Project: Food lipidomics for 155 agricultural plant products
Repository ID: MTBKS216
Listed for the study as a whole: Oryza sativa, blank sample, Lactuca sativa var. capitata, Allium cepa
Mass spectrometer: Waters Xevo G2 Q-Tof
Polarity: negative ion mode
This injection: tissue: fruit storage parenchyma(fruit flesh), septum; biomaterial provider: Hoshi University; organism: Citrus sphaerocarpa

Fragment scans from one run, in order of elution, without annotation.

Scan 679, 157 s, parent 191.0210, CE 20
111.0092 (100)

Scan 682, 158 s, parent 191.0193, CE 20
140.0224 (100)

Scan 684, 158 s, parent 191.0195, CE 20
111.0106 (100)

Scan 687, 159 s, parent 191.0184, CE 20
112.0118 (100)

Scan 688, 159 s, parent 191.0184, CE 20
106.8948 (100)

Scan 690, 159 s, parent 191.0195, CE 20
180.0387 (100)

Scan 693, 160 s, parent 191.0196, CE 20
111.0129 (100)

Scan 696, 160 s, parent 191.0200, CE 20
129.0128 (100)

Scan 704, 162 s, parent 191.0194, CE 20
111.0084 (100)

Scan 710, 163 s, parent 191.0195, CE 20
111.0082 (100)

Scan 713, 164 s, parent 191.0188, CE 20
111.0639 (100)

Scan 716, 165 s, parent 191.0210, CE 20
103.3253 (100)

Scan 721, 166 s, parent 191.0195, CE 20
111.0107 (100)

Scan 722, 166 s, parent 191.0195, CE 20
111.0019 (100)

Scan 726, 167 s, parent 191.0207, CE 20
180.8441 (100)

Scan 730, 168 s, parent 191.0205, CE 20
111.0062 (100)

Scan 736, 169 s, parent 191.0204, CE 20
164.0303 (100)

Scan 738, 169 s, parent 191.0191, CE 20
144.4605 (100)

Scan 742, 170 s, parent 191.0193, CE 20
111.0091 (100)

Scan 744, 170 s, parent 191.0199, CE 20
111.0079 (100)

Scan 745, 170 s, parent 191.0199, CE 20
111.0040 (100)

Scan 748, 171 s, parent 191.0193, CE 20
159.1109 (100)

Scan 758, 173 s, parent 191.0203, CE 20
129.0133 (100)

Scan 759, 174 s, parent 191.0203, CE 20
117.4384 (100)

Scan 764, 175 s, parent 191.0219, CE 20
111.0065 (100), 129.0355 (25)

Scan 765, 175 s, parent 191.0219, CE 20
111.0109 (100), 114.7251 (29), 134.1430 (53)

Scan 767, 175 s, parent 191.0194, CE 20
111.0045 (100)

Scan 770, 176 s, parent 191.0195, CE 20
155.0012 (100)

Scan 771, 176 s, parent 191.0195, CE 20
111.0064 (100)

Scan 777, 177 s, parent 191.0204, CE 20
111.0134 (100)

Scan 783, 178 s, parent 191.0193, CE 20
112.0126 (100)

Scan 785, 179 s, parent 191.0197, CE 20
111.0076 (100)

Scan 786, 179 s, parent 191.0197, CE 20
140.0279 (100)

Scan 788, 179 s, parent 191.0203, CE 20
111.0062 (100)

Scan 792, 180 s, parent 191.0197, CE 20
164.8995 (100)

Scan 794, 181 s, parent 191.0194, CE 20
137.5277 (100)

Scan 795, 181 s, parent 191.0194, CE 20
111.0104 (100)

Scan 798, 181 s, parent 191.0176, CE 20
110.4758 (100)

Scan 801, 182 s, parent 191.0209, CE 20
111.0090 (100)

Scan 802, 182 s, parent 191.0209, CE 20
111.0102 (100)

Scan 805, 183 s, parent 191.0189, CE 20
111.0125 (100)

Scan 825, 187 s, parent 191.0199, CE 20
111.0030 (100)

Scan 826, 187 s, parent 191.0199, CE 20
108.4110 (100)

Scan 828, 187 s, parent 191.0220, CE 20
111.0040 (100)

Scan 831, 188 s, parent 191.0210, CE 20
111.0095 (100)

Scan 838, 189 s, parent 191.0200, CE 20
111.0061 (100)

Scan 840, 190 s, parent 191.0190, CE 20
167.0253 (100)

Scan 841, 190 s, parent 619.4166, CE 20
432.8048 (100)

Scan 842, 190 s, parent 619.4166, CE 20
137.4737 (100), 402.8354 (86)

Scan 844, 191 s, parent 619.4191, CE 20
115.5542 (100)

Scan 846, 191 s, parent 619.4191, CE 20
228.7354 (67), 439.8511 (100)
